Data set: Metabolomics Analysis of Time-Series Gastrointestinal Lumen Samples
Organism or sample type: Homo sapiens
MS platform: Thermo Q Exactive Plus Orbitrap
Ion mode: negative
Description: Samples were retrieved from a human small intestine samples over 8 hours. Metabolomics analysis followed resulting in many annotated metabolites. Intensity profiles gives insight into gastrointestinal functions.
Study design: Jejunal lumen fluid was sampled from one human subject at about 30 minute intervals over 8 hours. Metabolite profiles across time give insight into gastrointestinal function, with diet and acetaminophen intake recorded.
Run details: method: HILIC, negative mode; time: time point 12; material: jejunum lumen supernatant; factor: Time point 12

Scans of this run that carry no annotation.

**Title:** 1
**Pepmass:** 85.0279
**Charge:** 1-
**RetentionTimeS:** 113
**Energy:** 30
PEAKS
- 85.028 100
- 82.005 27
- 58.469 21

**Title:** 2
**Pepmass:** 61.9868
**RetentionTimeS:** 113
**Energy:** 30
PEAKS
- 61.987 100

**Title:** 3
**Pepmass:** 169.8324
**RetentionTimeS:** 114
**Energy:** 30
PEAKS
- 134.864 100
- 132.866 34
- 169.833 28

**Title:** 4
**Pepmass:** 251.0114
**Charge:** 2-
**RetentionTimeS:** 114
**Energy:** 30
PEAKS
- 79.956 100
- 251.011 57
- 211.033 49
- 203.521 34
- 422.065 16
- 342.109 11
- 421.058 11
- 211.534 10
- 204.023 4
- 163.542 3
- 341.099 3
- 200.522 3
- 80.963 3
- 171.054 3
- 230.996 3
- 393.063 3
- 423.066 2

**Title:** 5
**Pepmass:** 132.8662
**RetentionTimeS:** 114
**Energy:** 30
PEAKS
- 132.866 100
- 61.357 3
- 128.808 3
- 90.720 3
- 63.266 2
- 68.988 2

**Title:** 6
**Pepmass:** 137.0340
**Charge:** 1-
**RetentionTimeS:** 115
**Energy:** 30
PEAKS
- 93.044 100
- 78.090 8
- 108.047 7

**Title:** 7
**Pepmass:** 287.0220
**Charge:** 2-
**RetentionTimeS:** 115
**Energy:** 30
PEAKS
- 287.022 100
- 79.956 76
- 239.532 43
- 247.044 34
- 198.108 13
- 198.087 9
- 59.012 7
- 174.483 4
- 61.706 4

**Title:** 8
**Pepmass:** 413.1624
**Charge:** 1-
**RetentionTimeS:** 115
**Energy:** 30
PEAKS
- 413.162 100
- 142.632 1
- 168.957 1
- 130.571 1
- 60.569 1

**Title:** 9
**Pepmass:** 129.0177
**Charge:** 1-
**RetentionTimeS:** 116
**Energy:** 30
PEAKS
- 85.028 100
- 107.275 9
- 71.776 8
- 71.132 8
- 58.201 8
- 66.980 7

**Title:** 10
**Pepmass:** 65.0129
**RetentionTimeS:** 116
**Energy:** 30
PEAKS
- 65.013 100
- 64.005 2
- 64.944 1

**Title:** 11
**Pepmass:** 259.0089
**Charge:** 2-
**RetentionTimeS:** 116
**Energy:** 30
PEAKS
- 179.033 100
- 79.956 28
- 219.030 25
- 259.011 14
- 135.044 14
- 216.980 10
- 96.959 3
- 123.007 3
- 211.518 3
- 137.024 2

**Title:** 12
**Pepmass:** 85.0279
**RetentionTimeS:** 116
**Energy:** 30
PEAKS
- 85.003 100
- 85.028 80
- 84.950 54

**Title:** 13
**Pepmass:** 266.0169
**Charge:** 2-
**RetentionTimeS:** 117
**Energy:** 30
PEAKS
- 79.956 100
- 266.016 70
- 218.527 52
- 226.039 33
- 230.996 28
- 151.038 12
- 123.007 9
- 179.649 9
- 99.256 8
- 108.174 8
- 60.187 8
- 61.663 7
- 366.281 7
- 63.581 7
- 61.805 7
- 64.112 7
- 58.967 7
- 118.172 7

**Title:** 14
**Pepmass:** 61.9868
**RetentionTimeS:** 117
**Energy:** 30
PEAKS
- 61.987 100

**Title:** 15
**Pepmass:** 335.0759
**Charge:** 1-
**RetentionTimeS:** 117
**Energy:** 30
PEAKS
- 161.023 100
- 335.076 66
- 135.044 21
- 173.044 17
- 179.033 16
- 93.033 5
- 132.008 3
- 173.982 2
- 80.107 2

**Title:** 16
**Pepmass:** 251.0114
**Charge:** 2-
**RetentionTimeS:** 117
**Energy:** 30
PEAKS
- 79.956 100
- 211.033 57
- 251.011 55
- 203.521 34
- 422.066 17
- 342.109 12
- 421.059 8
- 211.535 4
- 163.542 3
- 92.422 3
- 423.066 2
- 341.103 2
- 119.651 2
- 203.658 2
- 202.960 2
- 205.512 2

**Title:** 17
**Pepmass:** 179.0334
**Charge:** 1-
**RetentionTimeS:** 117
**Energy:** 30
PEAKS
- 135.043 100
- 179.033 31

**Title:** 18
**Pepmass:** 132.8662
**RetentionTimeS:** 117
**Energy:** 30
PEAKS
- 132.866 100
- 64.899 3
- 116.815 2
- 53.780 2

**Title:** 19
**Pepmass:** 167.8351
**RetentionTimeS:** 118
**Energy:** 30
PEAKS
- 132.866 100
- 167.835 20

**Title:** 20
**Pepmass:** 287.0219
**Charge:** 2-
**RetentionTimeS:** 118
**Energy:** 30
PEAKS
- 287.022 100
- 79.956 85
- 239.532 41
- 247.044 31
- 199.760 11
- 199.740 10
- 59.012 8
- 151.039 6
- 58.273 6
- 137.683 5
- 251.478 5
- 227.919 5
- 211.742 5

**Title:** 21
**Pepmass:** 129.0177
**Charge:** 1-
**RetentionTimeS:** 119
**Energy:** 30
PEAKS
- 85.028 100
- 77.582 10
- 68.095 10
- 101.268 9
- 59.332 9
- 62.110 8

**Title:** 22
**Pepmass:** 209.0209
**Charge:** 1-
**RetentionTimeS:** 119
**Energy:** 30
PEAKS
- 121.028 100
- 194.043 82
- 203.825 47
- 100.935 45

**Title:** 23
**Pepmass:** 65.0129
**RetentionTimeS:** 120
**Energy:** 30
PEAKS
- 65.013 100
- 64.005 2
- 64.944 1

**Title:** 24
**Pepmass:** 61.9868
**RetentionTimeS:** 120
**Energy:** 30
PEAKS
- 61.987 100

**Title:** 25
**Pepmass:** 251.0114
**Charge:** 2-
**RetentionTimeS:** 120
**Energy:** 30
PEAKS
- 79.956 100
- 251.011 69
- 211.033 58
- 203.520 30
- 422.066 16
- 342.111 10
- 421.058 9
- 211.535 8
- 341.102 3
- 137.024 3
- 109.638 3
- 201.421 2

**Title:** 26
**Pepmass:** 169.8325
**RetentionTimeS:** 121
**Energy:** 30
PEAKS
- 134.864 100
- 132.866 34
- 169.833 28

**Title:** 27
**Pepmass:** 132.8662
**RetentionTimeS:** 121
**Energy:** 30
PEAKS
- 132.866 100
- 62.708 2
- 55.552 2
- 99.053 2
- 57.106 2

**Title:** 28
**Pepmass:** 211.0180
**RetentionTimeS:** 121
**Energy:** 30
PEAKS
- 168.065 100
- 97.039 98
- 151.037 75
- 167.070 60

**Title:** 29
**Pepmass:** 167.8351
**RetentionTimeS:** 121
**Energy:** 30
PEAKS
- 132.866 100
- 167.835 19

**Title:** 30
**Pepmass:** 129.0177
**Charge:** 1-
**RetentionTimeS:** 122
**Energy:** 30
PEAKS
- 85.028 100
- 83.276 15
- 55.587 15
- 77.968 15
- 55.795 15
- 63.478 15
- 52.877 14

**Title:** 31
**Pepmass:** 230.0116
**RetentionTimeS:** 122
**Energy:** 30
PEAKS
- 150.054 100
- 230.012 52
- 198.992 6
- 79.956 5
- 148.039 5

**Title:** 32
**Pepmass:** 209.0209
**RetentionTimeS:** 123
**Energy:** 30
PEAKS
- 194.043 100
- 124.050 13
- 137.021 10
- 209.022 2
- 121.064 2

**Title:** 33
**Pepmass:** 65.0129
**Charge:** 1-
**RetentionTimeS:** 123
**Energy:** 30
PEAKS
- 65.013 100

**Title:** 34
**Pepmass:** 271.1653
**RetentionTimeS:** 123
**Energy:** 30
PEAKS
- 191.033 100
- 223.577 96
- 50.719 80
- 221.271 79
- 56.096 76
- 179.447 72

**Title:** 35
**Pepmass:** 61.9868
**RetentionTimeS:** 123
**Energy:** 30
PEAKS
- 61.987 100

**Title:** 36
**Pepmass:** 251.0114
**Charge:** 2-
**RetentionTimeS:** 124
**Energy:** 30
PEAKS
- 79.956 100
- 251.011 62
- 211.033 60
- 203.521 21
- 422.067 18
- 342.109 11
- 421.059 8
- 211.535 8
- 200.519 7
- 80.963 4
- 393.061 3
- 401.352 2
- 204.023 2

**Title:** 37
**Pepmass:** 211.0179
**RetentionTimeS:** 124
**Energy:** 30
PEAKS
- 139.038 100
- 151.037 34
- 177.993 28

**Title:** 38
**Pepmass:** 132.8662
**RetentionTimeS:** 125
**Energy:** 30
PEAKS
- 132.866 100
- 54.884 3
- 109.473 2
- 93.450 2
- 117.310 2

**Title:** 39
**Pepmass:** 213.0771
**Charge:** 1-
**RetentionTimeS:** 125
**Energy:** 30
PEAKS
- 213.077 100
- 64.969 12
- 149.115 9
- 63.961 4
- 197.990 2
- 147.099 2
- 177.902 2
- 141.001 2
- 136.042 1
- 92.049 1
- 174.944 1
- 159.909 1

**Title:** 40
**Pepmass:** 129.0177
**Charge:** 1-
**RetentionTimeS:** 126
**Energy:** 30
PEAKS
- 85.028 100
- 64.684 19
- 92.224 17
- 114.145 17

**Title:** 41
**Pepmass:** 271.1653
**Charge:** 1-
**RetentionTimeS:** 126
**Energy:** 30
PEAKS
- 200.060 100
- 191.032 35
- 200.079 30
- 82.011 28

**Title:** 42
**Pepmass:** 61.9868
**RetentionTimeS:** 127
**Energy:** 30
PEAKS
- 61.987 100

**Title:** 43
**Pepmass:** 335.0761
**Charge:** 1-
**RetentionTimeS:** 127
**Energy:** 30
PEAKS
- 161.023 100
- 335.076 81
- 135.043 28
- 179.033 16
- 173.044 13
- 93.033 3
- 66.028 3
- 172.939 3
- 79.074 3

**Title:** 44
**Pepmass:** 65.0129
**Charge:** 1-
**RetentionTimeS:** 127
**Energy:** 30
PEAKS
- 65.013 100
- 64.005 2

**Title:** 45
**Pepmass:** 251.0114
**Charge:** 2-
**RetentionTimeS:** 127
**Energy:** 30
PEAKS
- 79.956 100
- 211.033 69
- 251.011 60
- 203.521 20
- 422.065 15
- 342.109 10
- 211.534 8
- 421.059 7
- 80.963 5
- 204.022 4
- 407.047 2
- 151.039 2

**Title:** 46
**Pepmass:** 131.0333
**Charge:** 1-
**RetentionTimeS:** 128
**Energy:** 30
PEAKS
- 57.033 100
- 131.034 46
- 52.207 40
- 65.479 37
- 121.399 36

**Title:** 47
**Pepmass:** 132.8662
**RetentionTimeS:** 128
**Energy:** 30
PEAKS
- 132.866 100
- 85.633 2
- 107.302 2
- 51.701 2

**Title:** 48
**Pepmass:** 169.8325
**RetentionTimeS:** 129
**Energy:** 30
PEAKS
- 134.864 100
- 132.866 30
- 169.832 26

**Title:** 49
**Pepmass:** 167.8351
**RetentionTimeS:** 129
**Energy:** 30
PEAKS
- 132.866 100
- 167.835 21

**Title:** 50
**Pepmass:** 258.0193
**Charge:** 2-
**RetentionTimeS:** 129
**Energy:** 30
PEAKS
- 79.956 100
- 258.019 87
- 210.529 73
- 221.841 35
- 218.040 27
- 219.844 19
- 436.078 5
- 321.090 5
- 190.364 5
- 254.961 5
- 250.248 4
- 60.359 4
- 50.570 4
- 110.789 4
- 98.136 3

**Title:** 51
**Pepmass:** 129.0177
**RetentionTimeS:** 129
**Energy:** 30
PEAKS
- 85.028 100
- 54.396 26
- 122.988 25
- 65.956 25
- 72.187 25
- 110.786 25
- 73.780 24

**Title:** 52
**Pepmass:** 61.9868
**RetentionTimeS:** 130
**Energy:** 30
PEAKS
- 61.987 100

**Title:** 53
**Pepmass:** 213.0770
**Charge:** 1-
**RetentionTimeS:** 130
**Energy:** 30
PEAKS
- 213.077 100
- 64.969 11
- 149.115 11
- 147.099 4
- 63.961 4
- 177.901 3
- 197.991 1
- 142.003 1
- 151.075 1
- 93.052 1
- 107.085 1
- 59.949 1

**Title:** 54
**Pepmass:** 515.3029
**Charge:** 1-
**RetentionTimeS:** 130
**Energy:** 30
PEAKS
- 515.302 100
- 96.958 2
- 465.805 2
- 300.806 1
- 183.794 1
- 183.030 1
- 94.114 1
- 134.936 1

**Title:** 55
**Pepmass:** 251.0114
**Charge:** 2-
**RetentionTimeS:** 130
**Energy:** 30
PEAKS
- 79.956 100
- 211.033 66
- 251.011 62
- 203.521 25
- 422.066 14
- 211.534 11
- 342.109 11
- 421.058 6
- 80.964 4
- 407.043 3
- 163.542 3
- 137.023 2
- 204.022 2
- 393.063 2

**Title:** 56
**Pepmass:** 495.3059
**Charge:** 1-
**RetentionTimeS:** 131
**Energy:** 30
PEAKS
- 61.987 100
- 432.311 3

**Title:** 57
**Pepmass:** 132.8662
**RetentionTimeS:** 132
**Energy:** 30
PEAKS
- 132.866 100
- 64.774 1

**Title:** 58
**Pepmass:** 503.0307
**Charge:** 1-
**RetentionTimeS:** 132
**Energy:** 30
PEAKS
- 423.074 100
- 283.097 16
- 343.118 13
- 313.107 7
- 423.140 3
- 151.038 2

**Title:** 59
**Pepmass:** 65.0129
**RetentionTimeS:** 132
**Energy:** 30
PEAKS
- 65.013 100
- 64.005 1

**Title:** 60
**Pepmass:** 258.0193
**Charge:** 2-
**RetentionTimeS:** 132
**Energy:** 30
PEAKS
- 79.956 100
- 210.529 80
- 258.020 64
- 218.041 28
- 221.842 13
- 435.074 10
- 421.059 8
- 436.081 7
- 211.031 7
- 201.773 4
- 218.542 3
- 179.033 3
- 219.845 2
- 482.997 2
- 407.078 2
